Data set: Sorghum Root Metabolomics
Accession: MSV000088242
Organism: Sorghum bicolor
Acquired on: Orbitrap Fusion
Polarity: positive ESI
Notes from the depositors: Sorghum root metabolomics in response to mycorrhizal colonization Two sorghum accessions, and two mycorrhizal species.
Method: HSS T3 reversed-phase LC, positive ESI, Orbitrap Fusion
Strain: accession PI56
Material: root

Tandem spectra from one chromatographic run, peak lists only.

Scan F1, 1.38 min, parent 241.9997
mz = [134.999, 153.009, 162.994, 172.979, 190.989, 200.974, 218.984, 231.970]
height = [12, 11, 29, 2, 100, 2, 94, 2]

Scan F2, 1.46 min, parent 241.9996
mz = [134.999, 153.009, 162.994, 172.979, 190.989, 200.974, 218.984, 231.970]
height = [11, 11, 27, 2, 100, 2, 91, 2]

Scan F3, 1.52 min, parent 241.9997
mz = [84.960, 134.999, 153.009, 162.993, 172.979, 190.988, 200.974, 208.998, 218.983, 231.969]
height = [2, 9, 12, 28, 2, 100, 2, 1, 89, 2]

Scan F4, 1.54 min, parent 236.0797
mz = [149.011, 162.043, 176.058, 177.066, 202.952, 229.277, 236.079]
height = [28, 100, 2, 22, 2, 1, 3]

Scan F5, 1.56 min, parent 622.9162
mz = [122.984, 219.082, 235.056, 251.030, 251.060, 301.691, 304.012, 382.448, 458.836, 513.956, 619.483]
height = [2, 3, 100, 79, 5, 2, 2, 2, 2, 2, 2]

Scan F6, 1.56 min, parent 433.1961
mz = [133.016, 149.011, 162.042, 176.058, 177.066, 192.089, 196.868, 212.842, 236.051, 236.079, 253.055]
height = [2, 49, 10, 1, 20, 9, 3, 17, 3, 100, 2]

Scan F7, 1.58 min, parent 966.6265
mz = [122.924, 190.912, 192.925, 195.825, 202.041, 206.885, 223.858, 251.031, 258.898, 274.873, 290.847, 392.960]
height = [87, 35, 12, 9, 11, 72, 11, 12, 44, 100, 30, 11]

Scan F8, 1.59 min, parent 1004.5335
mz = [122.924, 160.077, 206.884, 212.842, 251.030, 264.856, 280.829, 296.803, 322.721, 348.817, 364.791, 380.763, 416.802, 432.778, 438.282, 448.750, 494.742, 522.697]
height = [22, 6, 7, 85, 8, 8, 82, 64, 6, 61, 100, 14, 7, 18, 5, 8, 6, 6]

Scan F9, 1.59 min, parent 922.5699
mz = [122.924, 184.917, 206.885, 212.842, 214.840, 219.135, 222.796, 264.855, 280.829, 282.828, 296.803, 298.802, 348.817, 350.815, 354.774, 354.824, 364.791, 366.788, 366.833, 400.720, 524.689, 538.672, 910.362]
height = [28, 6, 10, 100, 52, 7, 6, 17, 68, 44, 44, 40, 41, 20, 9, 7, 55, 44, 7, 8, 9, 8, 7]

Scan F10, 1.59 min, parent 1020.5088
mz = [83.948, 122.924, 124.922, 125.882, 206.886, 212.842, 251.030, 274.873, 280.829, 292.845, 296.769, 296.803, 348.816, 364.791, 380.764, 432.780, 448.753, 468.776, 522.695, 670.477, 875.846, 925.500, 932.670]
height = [4, 21, 8, 5, 13, 51, 12, 6, 46, 5, 6, 66, 19, 100, 19, 13, 11, 5, 6, 5, 5, 6, 5]

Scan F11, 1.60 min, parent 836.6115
mz = [122.924, 124.922, 196.868, 206.886, 208.883, 212.842, 235.057, 250.099, 251.031, 264.855, 280.830, 296.804, 348.818, 364.792, 379.248, 437.754, 710.774]
height = [11, 4, 5, 6, 3, 100, 4, 3, 5, 13, 73, 38, 32, 27, 3, 3, 3]

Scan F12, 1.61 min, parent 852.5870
mz = [122.924, 124.128, 124.922, 139.173, 142.997, 176.131, 196.869, 206.885, 208.884, 212.842, 251.030, 274.874, 278.175, 280.829, 296.803, 348.817, 364.791, 380.764, 384.929, 522.705, 618.591]
height = [13, 3, 5, 3, 3, 3, 3, 8, 5, 100, 11, 6, 3, 59, 51, 19, 40, 7, 3, 4, 3]

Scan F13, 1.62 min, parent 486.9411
mz = [188.783, 190.997, 209.008, 219.159, 235.056, 251.030, 251.060, 318.938]
height = [3, 4, 5, 3, 43, 100, 5, 8]

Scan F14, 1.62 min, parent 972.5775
mz = [122.924, 138.050, 165.202, 190.911, 196.871, 206.885, 212.842, 251.030, 274.873, 275.873, 280.829, 290.847, 296.805, 326.695, 348.816, 358.834, 364.789, 945.373]
height = [87, 8, 9, 17, 8, 90, 28, 23, 64, 9, 18, 100, 11, 11, 18, 12, 10, 10]

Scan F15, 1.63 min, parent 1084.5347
mz = [122.924, 124.922, 190.911, 206.885, 208.884, 258.898, 274.873, 276.871, 277.150, 290.847, 292.846, 358.835, 360.833, 368.895, 426.821]
height = [65, 14, 24, 100, 36, 13, 90, 37, 5, 61, 30, 10, 6, 5, 8]

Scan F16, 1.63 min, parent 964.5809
mz = [86.931, 104.987, 122.924, 124.922, 150.955, 190.911, 206.885, 208.884, 218.174, 251.031, 258.898, 274.873, 276.872, 290.847, 292.845, 358.834, 426.821, 428.822, 442.795, 469.005, 716.115]
height = [5, 6, 85, 13, 6, 17, 86, 8, 5, 11, 13, 100, 18, 90, 19, 15, 14, 6, 10, 6, 7]

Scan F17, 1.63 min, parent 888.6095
mz = [122.924, 190.911, 206.885, 240.303, 251.029, 258.899, 274.873, 280.829, 290.847, 329.212, 358.834, 489.952, 526.279, 540.294]
height = [96, 20, 100, 6, 12, 14, 87, 12, 93, 6, 11, 6, 7, 7]

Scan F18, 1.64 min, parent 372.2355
mz = [95.060, 154.133, 175.118, 198.123]
height = [35, 100, 6, 75]

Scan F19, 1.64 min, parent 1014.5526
mz = [122.924, 133.173, 136.837, 190.912, 206.886, 244.899, 251.031, 274.873, 290.847, 345.379, 358.837, 426.824, 442.797, 510.777, 534.887, 775.361]
height = [57, 2, 2, 17, 100, 2, 6, 64, 66, 2, 5, 3, 2, 3, 2, 2]

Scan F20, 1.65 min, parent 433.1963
mz = [133.016, 149.011, 162.042, 176.059, 177.066, 181.962, 192.089, 212.844, 234.833, 236.051, 236.079, 236.107, 238.210, 278.693, 301.339]
height = [2, 51, 9, 2, 23, 3, 7, 3, 2, 2, 100, 3, 1, 1, 1]

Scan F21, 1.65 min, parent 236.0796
mz = [149.011, 150.088, 162.043, 177.066]
height = [26, 2, 100, 20]

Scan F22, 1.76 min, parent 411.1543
mz = [104.106, 112.050, 184.064]
height = [100, 69, 77]

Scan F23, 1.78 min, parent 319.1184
mz = [104.107, 136.061, 184.064]
height = [37, 20, 100]

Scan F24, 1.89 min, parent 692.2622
mz = [88.126, 136.061, 159.972, 257.034, 268.104, 278.872]
height = [4, 100, 5, 6, 22, 6]

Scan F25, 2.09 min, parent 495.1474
mz = [121.997, 168.107, 274.813, 350.219, 411.470, 489.521, 495.147]
height = [5, 5, 5, 5, 5, 5, 100]

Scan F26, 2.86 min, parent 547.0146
mz = [173.002, 188.159, 216.992, 235.002, 239.013, 257.023, 264.992, 267.008, 283.003, 292.988, 301.013, 310.998, 329.008, 336.977, 354.987, 372.998, 541.815]
height = [11, 4, 32, 27, 27, 11, 11, 24, 33, 11, 18, 92, 43, 42, 100, 93, 5]

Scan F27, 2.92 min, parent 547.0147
mz = [139.002, 150.879, 163.018, 173.002, 216.992, 235.003, 239.013, 249.891, 257.024, 264.992, 267.008, 283.002, 285.018, 292.986, 301.013, 310.998, 317.168, 329.008, 336.977, 354.987, 372.998, 500.338]
height = [6, 4, 9, 8, 26, 28, 27, 5, 7, 8, 25, 35, 9, 14, 14, 100, 5, 43, 44, 96, 97, 4]

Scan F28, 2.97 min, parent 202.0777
mz = [85.309, 85.571, 89.646, 121.630, 130.065, 131.758, 141.399, 157.076, 173.500, 173.519, 185.071]
height = [3, 2, 2, 2, 85, 2, 2, 100, 9, 6, 7]

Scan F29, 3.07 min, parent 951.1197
mz = [202.107, 291.038, 311.688, 326.326, 344.065, 362.076, 403.092, 419.074, 438.094, 456.120, 474.129, 490.139, 492.056, 492.139]
height = [3, 2, 1, 1, 3, 24, 7, 4, 2, 3, 18, 2, 3, 100]

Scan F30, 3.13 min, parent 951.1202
mz = [178.960, 202.107, 247.049, 277.101, 362.076, 403.092, 456.121, 458.095, 474.129, 492.139]
height = [2, 3, 2, 2, 22, 9, 5, 3, 21, 100]

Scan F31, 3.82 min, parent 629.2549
mz = [127.828, 146.059, 188.070, 205.097, 216.259, 350.265]
height = [3, 9, 100, 10, 3, 3]

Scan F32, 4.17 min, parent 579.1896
mz = [144.107, 255.064, 367.227, 447.149, 479.358, 486.926, 579.189]
height = [4, 24, 3, 10, 3, 3, 100]

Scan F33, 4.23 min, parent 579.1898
mz = [255.064, 315.101, 445.775, 447.147, 579.188]
height = [14, 3, 2, 6, 100]

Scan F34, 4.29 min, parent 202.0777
mz = [86.096, 132.101, 153.558, 173.507]
height = [100, 14, 4, 39]

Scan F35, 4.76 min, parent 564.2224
mz = [115.086, 116.070, 133.097, 160.006, 198.000, 198.022, 198.043, 244.100, 252.069, 270.080, 384.157, 402.168]
height = [4, 4, 6, 4, 3, 100, 3, 3, 17, 54, 4, 4]

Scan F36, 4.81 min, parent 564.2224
mz = [94.117, 133.097, 160.006, 198.021, 229.142, 252.069, 270.079, 384.157, 402.964]
height = [4, 8, 6, 100, 5, 13, 48, 9, 4]

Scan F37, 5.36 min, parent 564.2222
mz = [86.866, 115.086, 116.070, 133.097, 159.838, 160.006, 198.022, 198.043, 226.090, 244.100, 252.069, 270.079, 294.089, 384.159, 402.169]
height = [2, 3, 2, 6, 2, 6, 100, 3, 3, 3, 11, 47, 3, 7, 6]

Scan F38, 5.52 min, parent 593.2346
mz = [107.896, 146.059, 155.070, 181.049, 188.070, 197.197, 205.097, 227.091, 269.080, 308.247, 383.043, 391.467, 406.176, 449.085]
height = [3, 10, 8, 4, 100, 4, 9, 18, 66, 4, 4, 4, 4, 4]

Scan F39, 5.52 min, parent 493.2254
mz = [188.070, 326.838, 347.163, 493.225]
height = [10, 5, 12, 100]

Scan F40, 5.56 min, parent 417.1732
mz = [191.104, 237.109, 255.065, 255.116, 399.162]
height = [5, 100, 80, 8, 20]

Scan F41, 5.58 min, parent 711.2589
mz = [146.060, 188.070, 205.097, 534.488, 543.597]
height = [7, 100, 13, 4, 4]

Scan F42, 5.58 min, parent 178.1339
mz = [84.736, 107.784, 128.879, 135.311, 145.800, 149.712, 152.587, 173.498, 173.517, 178.133]
height = [3, 3, 3, 3, 2, 2, 2, 10, 16, 100]

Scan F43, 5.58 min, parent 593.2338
mz = [146.059, 147.181, 155.070, 159.091, 188.070, 205.097, 209.081, 227.091, 269.080, 371.764, 468.108]
height = [11, 4, 13, 4, 100, 12, 5, 19, 48, 3, 4]

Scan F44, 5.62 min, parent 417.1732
mz = [191.104, 203.052, 209.114, 219.100, 237.082, 237.109, 255.065, 255.118, 399.163, 402.480, 417.172]
height = [14, 5, 2, 3, 4, 100, 54, 6, 22, 2, 6]

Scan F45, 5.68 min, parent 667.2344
mz = [111.913, 144.081, 146.060, 148.856, 158.066, 159.091, 188.070, 194.028, 205.097, 261.052, 419.097, 452.167]
height = [2, 2, 9, 2, 2, 2, 100, 2, 10, 2, 2, 2]

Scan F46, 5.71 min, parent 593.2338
mz = [121.982, 138.976, 146.059, 155.070, 181.051, 188.070, 188.181, 205.096, 227.091, 269.081, 303.808, 380.763, 428.444]
height = [2, 2, 5, 5, 2, 100, 2, 8, 8, 31, 2, 2, 2]

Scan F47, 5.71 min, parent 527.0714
mz = [123.044, 185.961, 188.070, 215.971, 220.868, 233.981, 275.992, 276.024, 277.000, 290.009, 306.006, 311.994, 326.187, 330.028, 349.027, 378.023]
height = [9, 8, 42, 8, 6, 7, 100, 8, 7, 6, 6, 7, 6, 5, 8, 15]

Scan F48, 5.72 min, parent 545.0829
mz = [123.043, 131.950, 173.961, 197.961, 199.977, 201.761, 203.971, 215.973, 233.981, 235.976, 246.992, 258.992, 275.992, 277.001, 294.003, 306.797]
height = [16, 6, 11, 7, 6, 6, 9, 13, 14, 10, 31, 14, 100, 11, 17, 6]

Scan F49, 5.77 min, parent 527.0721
mz = [94.030, 123.043, 146.168, 169.965, 185.960, 187.977, 199.976, 209.960, 215.971, 234.989, 235.977, 251.992, 271.998, 275.958, 275.992, 277.001, 290.009, 302.007, 311.992, 349.025, 378.025, 401.447]
height = [3, 10, 3, 5, 3, 3, 4, 4, 5, 4, 4, 5, 7, 4, 100, 11, 7, 3, 4, 9, 20, 3]

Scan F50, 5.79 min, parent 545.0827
mz = [123.044, 173.961, 185.961, 190.032, 197.961, 199.976, 203.972, 215.971, 233.982, 235.976, 239.971, 246.992, 253.988, 258.992, 275.992, 277.001, 289.003, 294.003, 306.005, 365.080, 479.470]
height = [22, 14, 9, 20, 6, 7, 9, 20, 21, 12, 7, 35, 5, 18, 100, 9, 8, 22, 5, 9, 4]

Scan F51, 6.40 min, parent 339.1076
mz = [132.044, 132.080, 146.031, 160.075, 224.047]
height = [12, 23, 6, 100, 6]
